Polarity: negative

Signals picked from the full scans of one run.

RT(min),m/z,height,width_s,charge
14.58,134.897,3.5e1,26,-
14.58,685.492,3.2e1,6,-
14.58,172.875,1.4e1,4,-
14.59,113.932,2.4e1,11,-
14.59,697.479,1.9e1,4,-
14.60,838.486,3.0e1,7,-
14.61,176.861,1.4e1,12,-
14.62,655.427,4.7e1,6,1
14.62,101.936,2.8e1,12,-
14.63,451.342,3.0e1,13,-
14.64,838.501,3.5e1,4,-
14.64,299.268,1.2e1,12,-
14.65,447.260,2.9e1,9,-
14.65,102.951,1.2e1,9,-
14.65,114.939,3.0e1,22,-
14.65,822.473,2.2e1,2,-
14.65,763.568,1.0e1,3,-
14.65,755.456,7.1e0,5,-
14.66,429.801,6.1e0,4,-
14.67,128.931,7.7e0,9,-
14.68,447.251,3.2e1,9,-
14.68,686.485,2.0e1,8,-
14.68,102.936,1.8e1,5,-
14.68,925.242,1.0e1,6,-
14.70,681.302,2.7e1,4,-
14.71,174.870,3.3e1,11,-
14.71,839.488,1.6e1,5,-
14.71,172.872,1.3e1,5,-
14.71,613.425,1.1e1,4,-
14.71,125.933,4.1e1,9,-
14.72,713.185,1.8e1,2,-
14.73,683.493,4.7e1,6,-
14.73,274.797,1.4e1,4,-
14.73,141.930,7.0e0,4,-
14.74,118.928,1.8e1,9,-
14.74,857.502,7.1e0,5,-
14.75,641.440,1.6e1,5,-
14.76,709.495,3.5e1,12,-
14.76,785.450,1.1e1,4,-
14.76,736.505,1.1e1,5,-
14.77,683.477,2.7e1,7,1
14.78,137.014,1.3e1,8,-
14.79,200.861,5.5e1,6,-
14.79,451.342,4.1e1,12,-
14.79,485.286,3.9e1,17,-
14.79,838.489,3.4e1,12,-
14.80,915.678,1.4e1,4,-
14.81,184.875,1.5e1,3,-
14.81,670.529,1.1e1,4,-
14.82,102.939,2.1e1,3,-
14.82,272.796,2.0e1,6,-
14.83,200.859,5.6e1,5,-
14.83,655.410,9.8e0,3,-
14.85,698.499,2.0e1,5,-
14.87,709.482,3.5e1,3,-
14.88,713.181,2.6e1,3,-
14.89,465.343,2.9e1,6,-
14.89,136.896,2.1e1,6,-
14.90,325.186,2.5e1,8,-
14.90,710.470,1.9e1,7,-
14.91,141.928,9.1e0,6,-
14.93,683.491,3.5e1,3,-
14.95,112.989,3.2e1,30,-
14.96,169.884,9.1e0,8,-
14.98,176.865,1.7e1,7,-
14.99,200.863,6.5e1,10,-
15.00,325.194,3.0e1,6,-
15.00,669.467,2.3e1,4,-
15.01,109.941,1.1e1,5,-
15.01,293.184,9.1e0,5,-
15.02,160.925,1.1e1,5,-
15.03,838.501,4.1e1,5,-
15.03,114.939,3.0e1,4,-
15.03,118.931,2.1e1,13,-
15.04,290.787,2.0e1,10,-
15.04,299.780,1.5e1,5,-
15.05,197.864,1.7e1,4,-
15.05,127.931,1.5e1,7,-
15.06,485.286,3.7e1,12,-
15.08,683.489,5.6e1,4,-
15.08,184.868,2.8e1,4,-
15.09,190.866,2.1e1,5,-
15.09,292.786,1.0e1,4,-
15.09,134.899,3.0e1,4,-
15.09,102.936,2.6e1,22,-
15.09,283.787,2.3e1,3,-
15.10,451.334,3.8e1,7,-
15.12,217.858,1.8e1,7,-
15.13,620.260,3.7e1,6,-
15.13,325.188,3.0e1,5,-
15.14,698.496,2.1e1,4,-
15.14,283.792,1.9e1,6,-
15.15,465.343,3.7e1,13,-
15.15,134.896,3.2e1,8,-
15.15,197.860,1.7e1,6,-
15.15,390.720,1.5e1,4,-
15.16,101.935,4.8e1,30,-
15.16,174.869,4.3e1,40,-
15.16,807.493,4.2e1,5,-
15.16,272.794,3.1e1,10,-
15.17,838.486,5.9e1,7,-
15.17,709.489,4.8e1,10,-
15.20,669.500,3.1e1,7,-
15.20,283.788,2.3e1,7,-
15.20,531.121,1.3e1,4,-
15.20,1119.853,4.1e1,6,-
15.20,184.866,2.7e1,6,-
15.20,572.428,1.7e1,4,-
15.21,325.189,2.8e1,2,-
15.21,763.579,2.5e1,6,-
15.21,383.716,9.8e0,4,-
15.22,145.931,1.7e1,7,-
15.23,1120.847,3.6e1,5,-
15.25,839.486,2.6e1,4,-
15.25,452.335,1.5e1,6,-
15.27,374.722,2.3e1,6,-
15.28,697.505,3.5e1,6,-
15.28,102.937,2.8e1,3,-
15.28,190.860,1.6e1,11,-
15.29,118.933,3.4e1,10,-
15.29,641.428,2.3e1,4,-
15.29,145.929,2.1e1,7,-
15.29,176.866,2.0e1,6,-
15.30,299.784,2.8e1,5,-
15.30,197.860,2.2e1,4,-
15.31,198.871,1.3e1,5,-
15.31,357.724,9.1e0,5,-
15.32,112.988,3.7e1,21,-
15.32,1121.856,2.3e1,11,-
15.32,141.932,1.1e1,5,-
15.33,340.866,7.7e0,6,-
15.35,325.191,3.4e1,5,-
15.36,114.937,5.1e1,29,-
15.36,451.332,4.1e1,4,-
15.36,184.868,2.7e1,6,-
15.36,276.787,2.6e1,6,-
15.36,272.798,2.6e1,11,-
15.36,925.221,2.4e1,6,-
15.37,201.862,4.4e1,16,-
15.37,451.340,5.3e1,12,1
15.37,465.341,5.2e1,10,-
15.37,134.900,2.6e1,3,-
15.37,642.443,2.3e1,5,-
15.37,713.501,2.0e1,4,-
15.37,887.665,1.5e1,7,-
15.38,685.500,4.5e1,3,-
15.38,485.281,3.0e1,6,-
15.38,839.492,2.7e1,6,-
15.38,807.486,1.7e1,4,-
15.39,713.189,2.6e1,6,-
15.39,764.578,2.3e1,4,-
15.39,197.859,2.0e1,8,-
15.40,711.498,5.4e1,4,-
15.40,136.894,1.6e1,7,-
15.41,641.420,5.0e1,11,-
15.41,283.793,2.3e1,3,-
15.42,272.796,2.9e1,12,-
15.42,213.863,1.1e1,5,-
15.42,1105.853,3.9e1,9,-
15.42,118.930,3.7e1,21,-
15.42,698.496,2.4e1,6,-
15.42,725.516,2.2e1,6,-
15.43,719.550,3.4e1,4,-
15.44,299.780,2.6e1,6,-
15.44,670.501,2.6e1,6,-
15.44,1049.825,1.2e1,5,-
15.45,274.793,4.8e1,5,-
15.45,805.621,3.0e1,6,-
15.45,761.496,2.1e1,5,-
15.46,712.519,2.6e1,5,-
15.46,1133.864,2.5e1,3,-
15.46,376.716,1.8e1,6,-
15.46,141.930,1.5e1,4,-
15.46,169.884,1.3e1,4,-
15.46,384.721,1.1e1,4,-
15.47,325.194,3.2e1,5,-
15.47,437.341,2.8e1,10,-
15.47,374.724,2.4e1,3,-
15.48,451.335,5.8e1,10,-
15.48,183.864,1.5e1,9,-
15.48,274.797,4.9e1,7,-
15.48,713.511,2.6e1,3,-
15.48,849.506,1.9e1,4,-
15.49,134.897,2.5e1,12,-
15.49,197.864,2.3e1,7,-
15.50,465.336,4.4e1,4,-
15.50,396.263,2.4e1,5,-
15.50,290.794,2.0e1,7,-
15.51,114.938,5.2e1,43,-
15.51,709.484,4.5e1,11,-
15.51,925.227,2.2e1,5,-
15.51,719.542,1.8e1,3,-
15.52,838.488,5.1e1,16,-
15.52,628.444,2.5e1,3,-
15.52,572.441,2.3e1,4,-
15.53,711.513,5.4e1,7,-
15.53,376.710,1.6e1,6,-
15.53,466.335,1.6e1,6,-
15.53,569.404,2.5e1,7,-
15.55,465.349,4.8e1,9,-
15.55,325.191,2.5e1,11,-
15.56,214.867,1.6e1,7,-
15.56,358.727,1.3e1,7,-
15.57,283.792,3.7e1,5,-
15.57,1134.861,2.9e1,8,-
15.57,1121.836,2.9e1,4,-
15.57,572.429,2.9e1,6,-
15.57,263.167,1.3e1,7,-
15.58,316.782,2.1e1,15,-
15.58,759.615,1.6e1,5,-
15.59,925.216,3.0e1,5,-
15.59,102.939,2.6e1,9,-
15.59,160.920,1.4e1,6,-
15.60,683.489,5.7e1,5,-
15.60,201.860,4.6e1,14,-
15.60,670.516,2.3e1,5,-
15.60,396.249,1.2e1,4,-
15.61,641.433,2.8e1,7,-
15.63,1105.857,3.4e1,6,-
15.63,719.538,2.6e1,5,-
15.63,629.457,2.3e1,9,-
15.63,437.349,2.3e1,4,-
15.64,299.784,2.7e1,8,-
15.64,276.790,2.5e1,5,-
15.64,160.926,1.2e1,4,-
15.64,901.666,2.6e1,4,-
15.65,669.512,3.4e1,4,-
15.65,383.711,2.1e1,11,-
15.65,198.866,1.9e1,2,-
15.65,929.693,1.7e1,5,-
15.66,709.491,4.6e1,5,-
15.66,1105.832,3.2e1,5,-
15.66,276.799,2.3e1,4,-
15.67,293.183,2.9e1,17,-
15.67,670.513,2.5e1,3,-
15.67,272.792,2.1e1,3,-
15.67,299.781,2.1e1,4,-
15.68,174.869,3.8e1,9,-
15.68,795.524,1.8e1,5,-
15.68,202.865,1.5e1,8,-
15.69,395.258,4.1e1,5,-
15.69,712.512,2.8e1,10,-
15.69,573.442,1.6e1,6,-
15.69,965.781,1.5e1,6,-
15.69,805.637,4.3e1,6,-
15.69,1133.864,3.3e1,3,-
15.69,713.179,3.0e1,7,-
15.69,185.870,1.1e1,4,-
15.71,283.784,3.2e1,5,-
15.72,451.334,6.4e1,6,-
15.72,1120.856,6.0e1,5,-
15.72,1134.892,3.1e1,4,-
15.72,452.349,2.5e1,9,-
15.72,902.685,1.8e1,6,-
15.72,176.862,1.2e1,4,-
15.73,628.456,5.6e1,6,-
15.73,926.254,1.8e1,5,-
15.73,198.872,1.7e1,4,-
15.74,144.927,6.5e1,27,-
15.75,197.864,1.9e1,5,-
15.75,599.456,1.6e1,3,-
15.75,299.269,1.1e1,4,-
15.76,283.789,2.7e1,5,-
15.76,202.859,1.2e1,3,-
15.77,686.494,2.9e1,7,-
15.77,790.540,1.4e1,9,-
15.78,113.929,5.3e1,41,-
15.78,174.867,2.8e1,4,-
15.78,691.534,2.1e1,4,-
15.78,965.810,2.1e1,5,-
15.79,485.287,4.2e1,3,-
15.79,118.934,2.9e1,4,-
15.79,713.198,2.6e1,6,-
15.79,197.860,2.3e1,3,-
15.79,217.858,2.0e1,19,-
15.79,183.861,2.0e1,5,-
15.79,641.406,2.0e1,5,-
15.80,572.441,3.8e1,4,-
15.80,134.900,2.8e1,6,-
15.80,805.623,3.8e1,7,-
15.80,1134.843,3.8e1,5,-
15.80,381.284,3.4e1,4,-
15.80,698.497,3.2e1,2,-
15.80,263.172,2.4e1,5,-
15.81,685.488,5.3e1,7,-
15.81,838.496,3.8e1,6,-
15.81,998.787,2.1e1,4,-
15.81,214.863,1.7e1,5,-
15.82,255.241,2.2e1,7,-
15.83,1121.870,4.7e1,12,-
15.83,102.940,2.8e1,14,-
15.83,1136.837,1.5e1,3,-
15.83,518.977,1.2e1,4,-
15.84,403.168,3.7e1,3,-
15.84,925.229,3.2e1,5,-
15.84,713.169,2.2e1,6,-
15.84,359.159,1.8e1,6,-
15.84,276.795,1.7e1,5,-
15.84,553.089,1.7e1,4,-
15.85,395.266,4.9e1,16,-
15.85,293.178,2.2e1,4,-
15.85,551.092,1.9e1,6,-
15.85,614.411,1.6e1,4,-
15.86,926.236,2.7e1,6,-
15.86,713.511,1.8e1,3,-
15.86,523.349,1.7e1,3,-
15.86,160.925,1.1e1,4,-
15.87,479.361,5.0e1,5,-
15.87,410.280,4.5e1,5,-
15.87,274.794,2.9e1,17,-
15.87,997.814,2.4e1,8,-
15.87,325.195,1.9e1,4,-
15.88,169.885,1.2e1,5,-
15.89,118.930,2.8e1,10,-
15.89,1131.817,1.3e1,4,-
15.90,697.500,4.9e1,11,-
15.90,174.865,2.3e1,5,-
15.90,1122.881,1.9e1,4,-
15.91,283.783,2.8e1,3,-
15.91,628.453,2.5e1,5,-
15.91,174.871,2.2e1,8,-
15.91,132.928,1.4e1,12,-
15.91,983.784,1.1e1,3,-
15.91,222.845,1.9e1,5,-
15.91,903.676,1.7e1,4,-
15.91,299.781,1.7e1,4,-
15.92,572.431,4.6e1,5,-
15.93,125.932,5.5e1,76,-
15.93,437.342,3.9e1,10,-
15.93,381.282,3.1e1,7,-
15.93,887.690,1.8e1,6,-
15.94,725.522,2.2e1,7,-
15.94,667.506,2.1e1,6,-
15.95,637.143,1.4e1,3,-
15.95,642.442,1.2e1,5,-
15.96,685.501,5.6e1,11,-
15.96,691.541,1.6e1,4,-
15.96,766.620,1.4e1,4,-
15.97,709.477,4.3e1,10,-
15.97,952.757,2.1e1,7,-
15.97,272.800,2.0e1,4,-
15.97,1133.859,6.0e1,17,-
15.97,702.525,1.2e1,3,-
15.98,627.448,3.8e1,6,-
15.98,134.895,3.2e1,5,-
15.98,902.690,2.1e1,9,-
15.98,357.176,1.1e1,3,-
15.99,184.867,5.7e1,33,-
15.99,838.491,3.0e1,4,-
15.99,1063.780,2.1e1,3,-
15.99,263.166,2.0e1,9,-
16.00,201.862,5.9e1,15,-
16.00,711.500,3.4e1,3,-
16.00,1148.880,1.8e1,6,-
16.00,1001.270,1.3e1,4,-
16.00,384.714,1.2e1,6,-
16.01,609.490,9.1e0,4,-
16.02,125.932,5.1e1,25,-
16.02,479.360,4.5e1,4,-
16.02,136.897,1.5e1,3,-
16.02,466.341,3.6e1,4,-
16.02,102.937,3.4e1,7,-
16.02,555.435,2.5e1,6,-
16.02,656.526,1.4e1,5,-
16.02,569.409,1.3e1,4,-
16.03,234.825,2.0e1,5,-
16.04,901.680,4.2e1,10,-
16.04,998.806,2.8e1,8,-
16.04,481.345,2.7e1,9,-
16.04,1107.887,1.9e1,4,-
16.04,707.511,1.1e1,3,-
16.05,466.351,2.9e1,5,-
16.05,686.483,2.4e1,7,-
16.05,670.515,2.2e1,3,-
16.05,284.786,1.6e1,5,-
16.06,202.862,2.1e1,18,-
16.07,201.863,5.3e1,4,-
16.07,410.288,4.4e1,4,-
16.07,838.473,3.5e1,4,-
16.07,515.323,3.1e1,4,-
16.07,628.444,2.3e1,4,-
16.07,807.621,2.3e1,6,1
16.07,486.294,1.5e1,4,-
16.07,1132.849,1.4e1,5,-
16.08,395.277,6.3e1,3,-
16.08,452.344,3.3e1,5,-
16.08,437.350,3.0e1,7,-
16.08,383.706,2.7e1,8,1
16.08,174.872,2.3e1,8,-
16.08,556.433,1.7e1,7,-
16.09,144.928,5.0e1,8,-
16.09,485.288,4.6e1,23,-
16.10,424.384,5.9e1,4,-
16.10,144.925,5.0e1,5,-
16.10,698.510,3.0e1,4,-
16.10,765.587,2.2e1,5,-
16.11,1121.863,5.2e1,4,-
16.11,1106.861,5.1e1,9,-
16.11,201.859,4.8e1,5,-
16.11,915.679,4.4e1,4,-
